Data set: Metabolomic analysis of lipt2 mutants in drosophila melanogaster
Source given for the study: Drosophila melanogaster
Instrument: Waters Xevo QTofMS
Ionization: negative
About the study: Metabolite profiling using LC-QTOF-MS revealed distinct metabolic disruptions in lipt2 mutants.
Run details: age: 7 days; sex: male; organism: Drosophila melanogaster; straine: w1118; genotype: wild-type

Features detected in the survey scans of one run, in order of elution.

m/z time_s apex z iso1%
96.967 96 3.0e0 - -
108.902 96 1.5e1 - -
192.955 96 7.1e0 - -
158.988 97 2.3e1 - -
128.959 97 1.7e1 - -
89.025 97 6.1e0 - -
154.025 98 4.1e0 - -
181.069 98 1.9e1 - -
142.020 98 1.1e1 - -
78.960 98 7.8e0 - -
104.951 98 3.0e0 - -
240.970 99 2.4e1 - -
70.944 99 1.2e1 - -
132.947 100 1.9e1 - -
168.841 100 5.1e0 - -
112.983 101 1.1e1 - -
144.976 101 7.1e0 - -
88.037 101 4.6e0 - -
179.060 101 3.0e0 - -
92.932 101 3.0e0 - -
94.924 101 5.1e0 - -
213.945 101 2.0e0 - -
94.929 102 4.1e0 - -
117.924 103 3.0e0 - -
243.063 103 1.2e1 - -
110.898 103 1.2e1 - -
89.021 103 4.6e0 - -
244.072 103 3.0e0 - -
202.988 105 2.1e1 - -
134.897 105 1.4e1 - -
134.944 105 1.0e1 - -
114.058 105 4.1e0 - -
71.014 105 2.0e0 - -
214.054 105 5.1e0 - -
278.045 105 5.1e0 - -
72.942 106 1.9e1 - -
200.096 106 8.8e0 - -
179.053 106 4.1e0 - -
116.972 107 1.1e1 - -
128.960 108 1.2e1 - -
192.963 108 9.8e0 - -
89.026 108 7.1e0 - -
125.037 108 3.0e0 - -
160.936 108 1.1e1 - -
218.012 108 7.1e0 - -
118.923 109 2.5e1 - -
240.977 109 1.3e1 - -
200.102 109 5.1e0 - -
157.991 110 1.7e1 - -
116.928 110 1.9e1 - -
119.035 110 1.5e1 - -
74.940 111 4.1e0 - -
168.028 112 1.5e1 - -
230.005 112 7.0e0 - -
244.966 112 4.1e0 - -
87.008 112 4.1e0 - -
72.946 112 2.4e1 - -
112.983 112 3.8e0 - -
315.075 113 2.8e1 - -
129.035 114 1.5e1 - -
144.977 114 6.7e0 - -
370.014 114 6.6e0 - -
315.081 115 2.9e1 1 17
132.028 115 2.4e1 - -
219.978 115 2.2e1 - -
136.889 115 8.1e0 - -
253.968 115 2.0e0 - -
184.002 115 2.2e1 - -
137.892 115 2.0e0 - -
267.966 116 1.0e1 - -
259.933 116 4.1e0 - -
108.904 117 3.0e0 - -
390.998 117 1.2e1 - -
134.892 119 2.1e1 - -
517.075 119 4.1e0 - -
100.937 119 3.0e0 - -
228.051 120 6.1e0 - -
202.104 122 7.3e0 - -
89.026 122 4.1e0 - -
244.019 122 2.1e1 - -
70.947 122 2.1e1 - -
293.098 122 5.2e0 - -
87.014 122 2.0e0 - -
184.006 123 2.0e1 - -
221.980 123 1.1e1 - -
142.019 123 1.0e1 - -
257.937 124 1.1e1 - -
119.037 126 1.7e1 - -
108.900 126 1.6e1 - -
89.028 126 6.1e0 - -
296.000 126 4.1e0 - -
157.991 127 1.3e1 - -
118.972 127 4.1e0 - -
105.016 127 3.0e0 - -
160.929 128 6.1e0 - -
234.974 129 8.1e0 - -
92.930 129 6.1e0 - -
132.027 129 8.5e0 - -
156.095 129 5.1e0 - -
170.833 129 4.2e0 - -
